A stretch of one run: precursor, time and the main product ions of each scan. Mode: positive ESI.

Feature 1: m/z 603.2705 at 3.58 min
434.178 / 23
433.177 / 49
417.170 / 49
416.169 / 205
415.165 / 999
281.093 / 39
264.084 / 61
263.081 / 582
246.073 / 42
245.071 / 377
228.063 / 22
227.060 / 244

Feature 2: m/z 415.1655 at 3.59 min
415.163 / 85
413.252 / 44
281.095 / 54
264.083 / 49
263.080 / 568
246.074 / 85
245.070 / 999
228.064 / 51
227.060 / 509
210.050 / 30
209.048 / 153
189.040 / 45
171.034 / 41
121.065 / 36

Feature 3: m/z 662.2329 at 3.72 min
314.111 / 20
313.108 / 107
297.104 / 29
296.101 / 195
295.097 / 999
285.113 / 26
277.088 / 21
268.106 / 42
267.102 / 218
253.087 / 29
249.092 / 35

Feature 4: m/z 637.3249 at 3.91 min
637.325 / 381
513.245 / 32
512.239 / 128
470.262 / 64
469.259 / 163
346.180 / 29
345.178 / 226
344.174 / 999
343.167 / 333
333.064 / 55
305.150 / 78
303.137 / 23
287.140 / 73

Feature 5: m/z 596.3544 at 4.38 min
596.355 / 311
593.329 / 57
472.283 / 76
471.268 / 275
470.265 / 999
346.186 / 167
345.184 / 681
344.176 / 58
307.163 / 64
301.188 / 77
300.182 / 59
285.165 / 52
166.087 / 54
161.060 / 57

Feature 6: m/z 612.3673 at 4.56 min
612.368 / 833
610.348 / 26
609.334 / 21
489.287 / 62
488.287 / 333
487.283 / 999
486.269 / 34
484.281 / 23
353.230 / 29
317.146 / 20
180.103 / 55
126.092 / 34
123.043 / 26

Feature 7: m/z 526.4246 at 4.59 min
526.423 / 999
524.409 / 74
524.352 / 22
523.342 / 27
480.340 / 29
467.390 / 70
332.080 / 22
331.084 / 152
216.210 / 40
211.107 / 17
199.183 / 120
140.145 / 53
114.092 / 73
86.098 / 20

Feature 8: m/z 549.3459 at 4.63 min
549.346 / 309
426.273 / 68
425.269 / 225
424.263 / 117
302.190 / 34
301.189 / 209
300.185 / 999
299.177 / 462

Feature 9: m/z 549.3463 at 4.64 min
549.346 / 293
426.274 / 59
425.270 / 217
424.261 / 113
302.192 / 23
301.189 / 169
300.185 / 999
299.178 / 405

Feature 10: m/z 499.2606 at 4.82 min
499.258 / 109
404.282 / 207
386.270 / 226
323.141 / 85
306.138 / 59
305.129 / 999
288.125 / 88
287.117 / 781
269.108 / 488
267.123 / 68
251.100 / 62
223.096 / 57
123.045 / 58
107.087 / 60

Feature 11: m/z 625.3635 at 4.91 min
623.037 / 240
622.034 / 999
558.022 / 50
540.011 / 137
477.990 / 63
475.994 / 32
455.989 / 31
415.977 / 22
413.980 / 27
393.973 / 44
295.111 / 49
156.176 / 48

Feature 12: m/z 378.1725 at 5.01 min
360.165 / 63
333.162 / 50
193.085 / 43
187.076 / 39
181.070 / 52
171.083 / 139
165.053 / 39
145.061 / 51
130.066 / 999
124.042 / 43
121.103 / 44
109.102 / 45
95.051 / 47
93.069 / 42

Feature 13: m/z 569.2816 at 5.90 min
569.281 / 999
567.338 / 13
567.280 / 37
551.225 / 13
541.292 / 17
524.239 / 17
523.244 / 37
509.281 / 15
488.279 / 16
335.161 / 14
299.263 / 24
237.111 / 18
137.057 / 14
123.041 / 18

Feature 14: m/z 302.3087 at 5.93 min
302.308 / 999
285.301 / 43
284.299 / 125
130.999 / 35
102.093 / 96

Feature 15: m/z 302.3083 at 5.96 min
302.308 / 999
284.298 / 206
131.002 / 58
106.086 / 72
91.054 / 51

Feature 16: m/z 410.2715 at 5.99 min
410.270 / 87
392.261 / 47
336.231 / 85
257.269 / 43
256.266 / 294
239.259 / 201
238.255 / 999
238.213 / 27
155.012 / 65
98.987 / 28

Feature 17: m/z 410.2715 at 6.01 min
410.271 / 77
392.264 / 57
336.231 / 55
257.269 / 50
256.267 / 250
239.259 / 148
238.256 / 999
155.012 / 67
142.028 / 21
98.986 / 30

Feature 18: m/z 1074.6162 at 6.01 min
1074.616 / 999
1011.617 / 111
962.537 / 221
961.533 / 382
898.526 / 100
897.522 / 96
849.447 / 97
848.449 / 114
702.406 / 105
701.401 / 176
589.330 / 97
588.324 / 283
489.253 / 210
342.183 / 123

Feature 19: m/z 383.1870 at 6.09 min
383.187 / 999
381.261 / 57
381.185 / 34
237.109 / 69
217.120 / 34
181.085 / 39
151.079 / 39
147.121 / 37
140.962 / 49
131.087 / 34
121.063 / 60
95.088 / 58

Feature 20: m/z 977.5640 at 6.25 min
977.565 / 999
949.562 / 190
830.496 / 540
731.421 / 446
703.427 / 154
620.360 / 230
618.341 / 352
505.288 / 185
471.303 / 191
408.202 / 174
360.201 / 215
358.217 / 574
261.128 / 202
211.147 / 160

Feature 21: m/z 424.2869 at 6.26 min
424.286 / 82
406.274 / 91
350.249 / 67
271.284 / 50
270.283 / 265
254.284 / 22
253.275 / 155
252.272 / 999
155.014 / 76
95.087 / 28
84.083 / 32

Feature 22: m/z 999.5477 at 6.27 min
999.547 / 999
938.544 / 55
937.549 / 76
936.550 / 435
935.549 / 687
908.529 / 41

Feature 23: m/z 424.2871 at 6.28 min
424.284 / 94
421.224 / 25
406.270 / 49
350.250 / 68
271.284 / 46
270.283 / 247
253.275 / 159
252.272 / 999
237.111 / 36
205.083 / 24
156.017 / 21
155.011 / 62
109.103 / 21
95.090 / 26

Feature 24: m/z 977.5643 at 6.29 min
977.563 / 999
913.572 / 113
878.498 / 118
831.482 / 139
830.492 / 260
731.419 / 314
618.351 / 178
554.337 / 156
505.281 / 115
471.300 / 168
408.198 / 156
360.203 / 173
358.215 / 333
261.128 / 138

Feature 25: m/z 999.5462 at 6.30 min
999.547 / 999
938.550 / 53
937.555 / 115
936.562 / 274
935.547 / 446
573.297 / 70
424.292 / 56

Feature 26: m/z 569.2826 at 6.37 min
569.279 / 999
567.414 / 74
567.354 / 72
567.258 / 396
539.242 / 132
409.202 / 63
398.208 / 93
397.206 / 268
295.154 / 91
251.124 / 110
197.079 / 96
181.083 / 75
137.059 / 81
123.046 / 113

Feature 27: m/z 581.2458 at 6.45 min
581.248 / 999
579.359 / 69
579.228 / 65
537.256 / 56
535.248 / 62
508.220 / 109
397.212 / 81
339.142 / 57
281.106 / 58
279.123 / 65
251.134 / 79
209.081 / 60
123.046 / 65
121.103 / 60

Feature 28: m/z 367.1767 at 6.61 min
365.273 / 999
365.202 / 42
348.265 / 63
347.260 / 135
307.159 / 51
237.110 / 86
209.080 / 45
179.069 / 41
165.095 / 52
152.083 / 45
123.083 / 62
123.045 / 60
121.105 / 40
121.064 / 66

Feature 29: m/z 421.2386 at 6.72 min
421.237 / 999
419.189 / 155
322.150 / 57
321.147 / 546
275.121 / 50
256.190 / 44
221.058 / 326
212.169 / 45
203.048 / 151
146.984 / 467
141.091 / 41
119.087 / 44
107.090 / 54
95.088 / 42

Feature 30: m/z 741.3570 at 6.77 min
741.356 / 999
739.506 / 39
739.420 / 25
738.503 / 24
421.237 / 21
411.220 / 32
385.189 / 26
323.147 / 22
295.157 / 22
209.121 / 23
209.086 / 25
193.081 / 19
177.112 / 23
121.065 / 31

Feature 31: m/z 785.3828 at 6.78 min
785.383 / 999
353.190 / 21
311.155 / 21
291.236 / 39
283.119 / 17
211.098 / 20
165.094 / 18
133.087 / 23
123.041 / 18

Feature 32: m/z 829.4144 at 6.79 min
829.408 / 999
728.473 / 20
397.190 / 20
121.065 / 18

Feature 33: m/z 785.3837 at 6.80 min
785.380 / 999
783.463 / 18
421.239 / 14
357.147 / 17
291.235 / 19
255.128 / 15
177.094 / 19
133.087 / 35

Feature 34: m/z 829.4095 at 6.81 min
829.410 / 999
495.260 / 16
181.085 / 22
177.089 / 14
133.089 / 22
121.067 / 18
107.052 / 16

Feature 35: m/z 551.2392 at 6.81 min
551.236 / 999
549.430 / 23
549.289 / 33
548.819 / 28
536.219 / 24
524.257 / 41
523.290 / 30
521.265 / 63
507.248 / 25
493.233 / 24
492.228 / 38
479.248 / 32
165.130 / 22
137.061 / 25

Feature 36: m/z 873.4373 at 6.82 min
873.438 / 999
772.495 / 28
397.183 / 20
177.113 / 32
89.062 / 42

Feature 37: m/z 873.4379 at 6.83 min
873.437 / 999
773.509 / 40
772.502 / 16
373.225 / 16
345.160 / 18
271.121 / 15
267.106 / 17
221.085 / 16
177.125 / 25
133.088 / 46

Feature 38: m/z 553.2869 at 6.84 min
553.289 / 999
551.332 / 29
551.268 / 253
535.280 / 32
526.298 / 18
525.286 / 41
524.280 / 54
523.281 / 179
522.264 / 47
521.260 / 25
495.285 / 22
465.233 / 25
453.273 / 30
449.241 / 25

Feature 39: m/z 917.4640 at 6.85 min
917.465 / 999
915.565 / 46
817.532 / 42
816.527 / 36
785.398 / 29
133.089 / 28
87.048 / 31

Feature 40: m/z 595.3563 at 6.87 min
595.359 / 999
593.719 / 44
593.353 / 154
567.277 / 134
566.346 / 51
566.004 / 120
551.337 / 69
407.209 / 44
388.208 / 113
319.230 / 48
240.138 / 40
177.114 / 106
133.086 / 108
121.065 / 101

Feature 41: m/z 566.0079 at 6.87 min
566.006 / 999
563.993 / 154
529.303 / 100
495.274 / 58
451.234 / 170
407.210 / 84
247.213 / 61
237.121 / 59
209.076 / 66
177.117 / 145
144.077 / 155
133.089 / 112
121.066 / 113
89.062 / 89

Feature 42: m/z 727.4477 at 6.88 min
727.445 / 999
724.439 / 16
684.436 / 18
683.922 / 66
683.423 / 91
291.234 / 22
247.212 / 17
177.114 / 23
133.088 / 46
131.072 / 17
124.083 / 14
121.065 / 29
102.069 / 18
89.064 / 17

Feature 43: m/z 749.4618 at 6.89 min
749.458 / 999
747.460 / 21
712.369 / 19
706.432 / 30
705.929 / 58
705.434 / 39
451.233 / 20
407.209 / 21
291.237 / 33
247.210 / 28
177.114 / 26
165.092 / 22
133.087 / 48
89.061 / 31

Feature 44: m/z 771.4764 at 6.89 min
771.471 / 999
768.456 / 24
734.391 / 23
728.441 / 39
727.945 / 40
727.443 / 58
291.236 / 34
248.213 / 22
247.207 / 51
177.114 / 39
144.078 / 27
133.089 / 68
124.084 / 22
102.068 / 39

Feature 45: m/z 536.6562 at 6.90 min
536.652 / 999
534.977 / 95
534.649 / 102
495.262 / 74
451.240 / 68
389.235 / 51
293.145 / 41
277.154 / 45
237.113 / 42
177.111 / 55
144.077 / 37
133.088 / 136
121.065 / 45
89.061 / 69

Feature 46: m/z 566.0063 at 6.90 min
566.003 / 999
564.346 / 96
563.997 / 196
522.268 / 107
521.261 / 227
519.243 / 97
495.261 / 104
247.207 / 147
237.116 / 135
149.097 / 98
133.088 / 238
124.081 / 100
119.087 / 110
89.060 / 123

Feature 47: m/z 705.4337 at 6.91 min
705.432 / 999
702.917 / 12
661.906 / 14
661.411 / 12
451.238 / 12
407.213 / 10
291.236 / 20
248.211 / 15
247.212 / 25
188.106 / 15
177.115 / 18
133.088 / 38
121.065 / 26
89.059 / 12

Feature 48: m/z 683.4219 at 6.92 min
683.419 / 999
681.421 / 11
680.410 / 15
639.900 / 14
639.392 / 15
451.240 / 11
291.237 / 15
247.210 / 20
177.113 / 18
147.083 / 11
133.088 / 56
124.080 / 12
102.069 / 18
89.062 / 20

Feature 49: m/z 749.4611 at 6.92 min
749.459 / 999
746.462 / 15
706.440 / 18
705.927 / 21
705.426 / 38
683.417 / 23
407.217 / 16
291.239 / 17
247.207 / 39
177.116 / 21
166.093 / 19
133.090 / 51
123.043 / 17
89.061 / 16

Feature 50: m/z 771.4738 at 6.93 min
771.473 / 999
769.458 / 24
768.483 / 21
728.437 / 36
727.948 / 101
727.444 / 65
683.417 / 24
351.183 / 22
221.141 / 25
195.103 / 32
165.093 / 26
144.078 / 41
133.088 / 54
89.060 / 31

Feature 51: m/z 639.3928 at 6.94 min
639.392 / 999
637.448 / 17
637.394 / 14
636.383 / 14
507.294 / 15
341.210 / 18
291.233 / 16
247.207 / 16
177.113 / 14
165.093 / 19
133.089 / 15
124.085 / 12
121.065 / 20
89.060 / 29

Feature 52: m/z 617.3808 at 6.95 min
617.377 / 999
615.370 / 20
614.872 / 20
614.370 / 21
558.023 / 32
540.014 / 155
478.001 / 55
476.010 / 26
455.994 / 33
393.977 / 31
331.959 / 19
133.088 / 25
121.069 / 21
89.062 / 26

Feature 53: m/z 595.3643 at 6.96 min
595.363 / 999
593.429 / 14
592.859 / 17
592.357 / 23
552.820 / 13
552.312 / 15
451.246 / 14
280.240 / 14
279.123 / 14
211.113 / 14
177.114 / 13
133.089 / 24
121.066 / 16
85.103 / 14

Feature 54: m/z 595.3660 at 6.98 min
595.365 / 999
593.348 / 29
592.863 / 21
592.354 / 19
532.288 / 20
451.226 / 22
407.206 / 24
295.153 / 24
295.123 / 21
197.084 / 20
177.113 / 37
124.080 / 23
119.086 / 24
89.061 / 20

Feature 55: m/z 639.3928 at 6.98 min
639.389 / 999
637.395 / 26
636.391 / 26
451.239 / 27
375.243 / 31
358.239 / 30
357.238 / 71
341.219 / 40
340.225 / 24
339.221 / 65
339.148 / 24
292.244 / 23
133.087 / 38
89.062 / 32

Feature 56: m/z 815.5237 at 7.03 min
815.525 / 999
813.546 / 17
812.425 / 14
537.260 / 14
209.081 / 16

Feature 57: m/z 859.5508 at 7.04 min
859.550 / 999
607.259 / 31
523.322 / 35
269.136 / 38
223.095 / 31
137.058 / 30
113.060 / 27

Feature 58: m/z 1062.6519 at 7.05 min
1062.650 / 999

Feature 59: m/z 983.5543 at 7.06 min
983.556 / 999
293.172 / 31

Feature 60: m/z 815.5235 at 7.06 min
815.525 / 999
251.139 / 26

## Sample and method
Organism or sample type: Ceratotherium simum simum
Instrument: maXis
Preparation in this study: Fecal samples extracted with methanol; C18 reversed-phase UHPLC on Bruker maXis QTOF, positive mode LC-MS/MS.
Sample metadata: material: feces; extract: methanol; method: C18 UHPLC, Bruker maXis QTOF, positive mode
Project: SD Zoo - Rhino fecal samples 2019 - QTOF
